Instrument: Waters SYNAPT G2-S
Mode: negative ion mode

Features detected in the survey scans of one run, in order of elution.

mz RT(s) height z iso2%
424.291 690 6.5e2 - -
888.482 690 5.8e2 - -
816.544 690 5.7e2 - -
550.423 690 4.9e2 - -
811.560 690 4.8e2 - -
900.565 690 4.6e2 - -
872.489 690 4.5e2 - -
501.281 691 3.6e3 1 -
478.293 691 3.6e3 1 -
490.329 691 2.9e3 - -
698.510 691 2.6e3 1 -
555.383 691 2.5e3 1 -
671.464 691 2.4e3 - -
528.308 691 2.3e3 1 -
578.344 691 2.3e3 1 -
526.292 691 2.2e3 1 -
661.437 691 2.1e3 - -
646.612 691 2.0e3 - -
421.271 691 1.8e3 - -
554.478 691 1.8e3 - -
844.496 691 1.8e3 - -
700.522 691 1.8e3 - -
638.571 691 1.7e3 1 -
736.522 691 1.7e3 - -
494.324 691 1.5e3 - -
851.476 691 1.4e3 - -
728.520 691 1.4e3 1 -
787.507 691 1.3e3 - -
832.499 691 1.3e3 - -
680.618 691 1.2e3 - -
674.401 691 1.2e3 - -
756.551 691 1.1e3 1 -
882.522 691 1.1e3 - -
814.536 691 1.1e3 - -
508.473 691 1.0e3 - -
712.490 691 9.8e2 - -
752.520 691 9.3e2 - -
630.376 691 9.1e2 - -
754.536 691 8.8e2 - -
452.278 691 8.6e2 - -
881.492 691 8.2e2 - -
532.339 691 7.9e2 - -
450.262 691 7.8e2 - -
846.508 691 7.7e2 - -
805.506 691 7.6e2 - -
447.286 691 7.2e2 - -
508.375 691 7.1e2 - -
535.303 691 7.0e2 - -
616.360 691 7.0e2 - -
811.503 691 6.8e2 - -
802.486 691 6.5e2 - -
884.484 691 6.3e2 - -
886.503 691 6.1e2 - -
802.639 691 6.0e2 - -
870.480 691 5.8e2 - -
848.546 691 5.5e2 - -
902.503 691 5.4e2 - -
884.596 691 4.7e2 - -
784.470 691 4.6e2 - -
505.364 691 4.5e2 - -
337.205 691 4.3e2 - -
559.351 692 9.7e2 - -
830.521 692 8.9e2 - -
848.535 692 8.5e2 - -
760.527 692 7.2e2 - -
734.510 692 6.6e2 - -
842.555 692 6.5e2 - -
544.448 692 6.4e2 - -
618.375 692 6.3e2 - -
780.520 692 6.0e2 - -
564.401 692 5.3e2 - -
693.423 692 4.2e2 - -
604.359 694 1.4e3 - -
566.256 694 8.9e2 - -
780.552 694 8.5e2 - -
847.523 694 4.7e2 - -
857.676 694 3.5e2 - -
452.322 695 9.3e2 - -
683.594 695 7.5e2 - -
892.483 695 7.4e2 - -
603.313 695 6.5e2 - -
737.524 695 6.4e2 - -
845.465 695 4.2e2 - -
580.360 695 3.4e2 - -
779.568 696 8.6e2 - -
550.350 696 8.2e2 - -
856.612 696 3.9e2 - -
891.466 696 3.4e2 - -
590.346 697 6.8e2 - -
699.491 697 4.6e2 - -
471.331 698 3.2e3 - -
412.288 698 2.1e3 - -
882.500 700 4.2e2 - -
841.461 700 4.1e2 - -
269.212 700 3.9e2 - -
732.487 700 3.6e2 - -
321.229 700 3.4e2 - -
789.507 701 1.4e3 - -
724.509 701 9.5e2 - -
699.500 701 8.6e2 - -
814.527 701 8.4e2 - -
457.286 701 7.0e2 - -
628.544 701 7.0e2 - -
634.371 701 6.5e2 - -
662.473 701 6.2e2 - -
697.486 701 6.1e2 - -
830.504 701 5.7e2 - -
371.280 701 4.7e2 - -
764.558 701 4.7e2 - -
743.483 701 4.6e2 - -
479.371 701 4.2e2 - -
796.550 701 4.1e2 - -
840.536 701 3.9e2 - -
816.445 701 3.6e2 - -
303.199 701 3.5e2 - -
719.464 701 3.5e2 - -
494.324 702 3.1e3 1 -
736.492 702 1.6e3 - -
570.464 702 1.3e3 - -
739.511 702 1.1e3 - -
662.440 702 1.1e3 1 -
646.406 702 8.6e2 1 -
816.476 702 5.9e2 - -
793.516 702 5.4e2 - -
844.565 702 5.3e2 - -
757.503 702 5.1e2 - -
701.529 702 4.8e2 - -
280.238 702 4.7e2 - -
754.429 702 4.5e2 - -
702.431 702 4.4e2 - -
819.555 702 3.7e2 - -
737.474 702 3.7e2 - -
898.555 702 3.5e2 - -
832.534 702 3.5e2 - -
806.574 702 3.5e2 - -
580.493 703 9.5e2 1 -
784.511 703 6.7e2 - -
812.501 703 3.5e2 - -
829.502 703 3.4e2 - -
502.296 705 6.0e2 - -
772.573 705 4.4e2 - -
874.458 706 6.1e2 - -
910.554 706 5.1e2 - -
856.601 706 4.9e2 - -
468.319 706 4.5e2 - -
788.415 706 4.2e2 - -
810.500 706 3.4e2 - -
535.399 708 3.6e3 1 10
293.248 709 3.7e2 - -
505.336 711 4.5e2 - -
842.513 712 3.6e2 - -
313.239 714 1.2e3 - -
168.990 714 4.1e2 - -
716.519 717 3.7e3 1 -
770.563 717 2.9e3 1 -
722.511 717 2.8e3 1 -
764.520 717 2.6e3 - -
283.264 717 2.3e3 - -
820.515 717 2.3e3 - -
771.516 717 1.8e3 - -
833.521 717 1.5e3 - -
726.540 717 1.4e3 - -
789.521 717 1.2e3 - -
885.542 717 1.1e3 - -
737.493 717 1.1e3 - -
736.525 717 1.0e3 - -
798.532 717 9.1e2 - -
842.503 717 8.4e2 1 -
772.582 717 7.9e2 1 -
876.564 717 7.7e2 - -
822.533 717 6.9e2 - -
825.545 717 6.8e2 - -
870.507 717 6.2e2 - -
796.576 717 6.2e2 - -
835.524 717 5.8e2 - -
481.311 717 5.6e2 - -
875.581 717 5.3e2 - -
662.473 717 5.3e2 - -
802.482 717 5.1e2 - -
794.498 717 4.8e2 - -
820.556 717 4.7e2 - -
578.346 717 4.7e2 - -
664.588 717 4.6e2 - -
851.551 717 4.4e2 - -
584.521 717 4.0e2 - -
830.523 717 3.8e2 - -
796.536 717 3.8e2 - -
447.285 717 3.7e2 - -
836.505 717 3.7e2 - -
719.463 717 3.5e2 - -
724.526 718 2.5e3 - -
419.179 718 2.4e3 - -
867.514 718 2.2e3 1 -
303.233 718 1.9e3 - -
667.606 718 1.9e3 1 -
772.521 718 1.8e3 - -
745.500 718 1.5e3 - -
439.285 718 1.4e3 1 -
353.342 718 1.3e3 - -
692.617 718 1.3e3 - -
680.619 718 1.3e3 1 -
784.548 718 1.3e3 1 20
728.518 718 1.0e3 1 -
700.417 718 8.8e2 1 -
760.525 718 8.6e2 - -
786.500 718 8.6e2 - -
117.929 718 8.5e2 - -
697.480 718 8.0e2 - -
848.525 718 7.4e2 - -
696.495 718 7.2e2 - -
812.505 718 7.2e2 - -
698.510 718 7.0e2 - -
846.533 718 6.8e2 - -
869.494 718 6.8e2 - -
756.552 718 6.6e2 1 -
816.533 718 6.4e2 - -
845.686 718 6.3e2 - -
852.569 718 5.5e2 - -
582.510 718 5.2e2 - -
646.409 718 5.2e2 - -
824.461 718 5.2e2 1 -
701.530 718 5.1e2 - -
900.573 718 5.0e2 - -
810.525 718 5.0e2 - -
606.376 718 4.6e2 - -
852.470 718 4.5e2 - -
870.536 718 4.4e2 - -
762.543 718 3.9e2 - -
759.507 718 3.8e2 - -
842.554 718 3.8e2 - -
843.557 718 3.6e2 - -
806.532 718 3.5e2 - -
797.532 719 1.0e3 - -
871.534 719 9.7e2 - -
327.232 719 7.1e2 - -
803.555 719 5.5e2 - -
772.479 719 5.5e2 - -
796.519 719 5.1e2 - -
452.279 719 4.6e2 - -
845.523 719 4.2e2 - -
658.578 719 3.7e2 - -
821.545 719 3.6e2 - -
419.256 719 3.5e2 - -
830.669 720 1.2e3 1 24
795.530 720 1.2e3 - -
769.499 720 1.1e3 1 -
800.544 720 9.0e2 1 -
779.568 720 8.4e2 1 -
810.555 720 8.3e2 - -
778.507 720 7.8e2 1 79
712.490 720 7.6e2 - -
760.480 720 6.1e2 - -
694.630 720 6.0e2 - -
819.566 720 5.9e2 - -
780.555 720 5.9e2 - -
823.559 720 4.6e2 - -
844.553 720 4.3e2 - -
846.550 720 3.4e2 - -
666.602 721 3.7e3 - -
715.509 721 3.5e3 - -
688.490 721 3.4e3 1 22
842.670 721 2.2e3 1 -
736.490 721 2.1e3 - -
741.524 721 2.1e3 - -
745.552 721 1.7e3 - -
370.278 721 1.5e3 - -
795.572 721 1.4e3 - -
888.673 721 1.3e3 1 -
725.529 721 1.2e3 - -
620.597 721 1.2e3 - -
423.287 721 1.1e3 - -
671.464 721 1.0e3 - -
869.480 721 9.7e2 - -
349.235 721 9.7e2 - -
716.567 721 8.5e2 - -
529.310 721 8.3e2 - -
852.500 721 8.0e2 - -
604.359 721 7.7e2 - -
728.528 721 7.3e2 1 -
659.513 721 7.2e2 - -
700.496 721 6.9e2 - -
840.495 721 6.7e2 - -
876.675 721 6.6e2 - -
297.243 721 6.3e2 - -
787.505 721 5.9e2 - -
699.507 721 5.8e2 - -
804.584 721 5.7e2 - -
605.370 721 5.5e2 - -
816.547 721 5.3e2 - -
881.519 721 5.2e2 - -
721.478 721 4.9e2 1 -
727.546 721 4.9e2 - -
738.539 721 4.2e2 - -
337.204 721 4.1e2 - -
818.544 721 4.0e2 - -
814.535 721 4.0e2 - -
674.399 721 3.9e2 - -
832.537 721 3.9e2 - -
620.392 721 3.7e2 - -
815.527 721 3.6e2 - -
856.530 721 3.6e2 - -
702.434 721 3.5e2 - -
816.488 722 9.9e2 - -
869.530 722 7.8e2 - -
870.523 722 7.7e2 - -
754.539 722 7.6e2 - -
793.504 722 6.0e2 - -
826.490 722 5.9e2 - -
910.544 722 5.7e2 - -
810.489 722 5.2e2 - -
739.495 722 5.1e2 - -
764.552 722 5.1e2 - -
639.497 722 4.9e2 - -
799.532 722 3.4e2 - -
854.521 723 4.7e2 - -
899.586 723 4.5e2 - -
864.456 724 4.8e2 - -
815.430 724 4.1e2 - -
400.252 725 4.0e2 - -
874.545 726 1.5e3 - -
791.480 726 6.6e2 - -
784.507 726 6.4e2 - -
807.510 726 6.1e2 - -
826.479 726 6.0e2 - -
786.492 726 5.5e2 - -
761.531 726 4.4e2 - -
754.527 726 4.4e2 - -
861.544 726 4.0e2 1 -
875.465 726 3.9e2 - -
819.512 728 3.5e3 - -
283.264 728 2.8e3 1 -
528.308 728 2.4e3 - -
371.280 728 1.8e3 1 -
369.336 728 1.8e3 1 -
476.278 728 1.5e3 1 -
885.544 728 1.2e3 - -
99.926 728 1.2e3 - -
723.516 728 1.2e3 - -
772.528 728 1.1e3 - -
450.262 728 1.1e3 1 -
758.498 728 9.1e2 1 -
824.542 728 8.4e2 - -
795.512 728 6.9e2 - -
327.234 728 6.9e2 - -
796.505 728 6.6e2 - -
739.515 728 5.8e2 - -
309.175 728 5.5e2 - -
845.503 728 5.0e2 - -
729.524 728 4.8e2 - -
863.512 728 4.7e2 - -
856.509 728 4.4e2 - -
866.649 728 4.2e2 - -
624.202 728 4.1e2 - -
452.323 728 3.9e2 - -
697.496 728 3.9e2 - -
878.645 728 3.7e2 - -
683.591 728 3.7e2 - -
847.518 728 3.6e2 - -
485.272 729 3.3e3 1 -
478.293 729 3.2e3 1 -
526.292 729 3.0e3 1 -
656.573 729 2.6e3 1 43
874.560 729 2.0e3 - -
745.545 729 1.5e3 - -
815.485 729 1.5e3 - -
868.519 729 1.2e3 - -
869.478 729 1.1e3 1 -
765.523 729 1.1e3 - -
828.498 729 1.0e3 1 -
830.515 729 9.6e2 1 52
843.518 729 7.5e2 - -
798.531 729 6.9e2 - -
498.262 729 6.8e2 - -
818.569 729 6.3e2 1 38
786.512 729 6.1e2 - -
723.503 729 6.1e2 - -
840.448 729 5.7e2 - -
670.591 729 5.5e2 - -
799.544 729 5.4e2 - -
865.465 729 5.2e2 - -
880.661 729 5.1e2 - -
814.525 729 4.8e2 - -
734.508 729 4.5e2 - -
900.579 729 4.5e2 - -
758.531 729 4.4e2 - -
720.488 729 4.2e2 - -
700.423 729 4.0e2 - -
860.560 729 3.5e2 - -
821.522 730 1.3e3 1 -
700.525 730 9.3e2 - -
802.574 730 8.7e2 - -
600.202 730 7.9e2 1 -
452.277 730 7.8e2 - -
900.593 730 6.4e2 - -
798.539 730 6.0e2 - -
898.579 730 5.0e2 - -
854.510 730 5.0e2 - -
504.307 730 4.8e2 - -
684.598 730 4.1e2 - -
813.504 730 3.9e2 - -
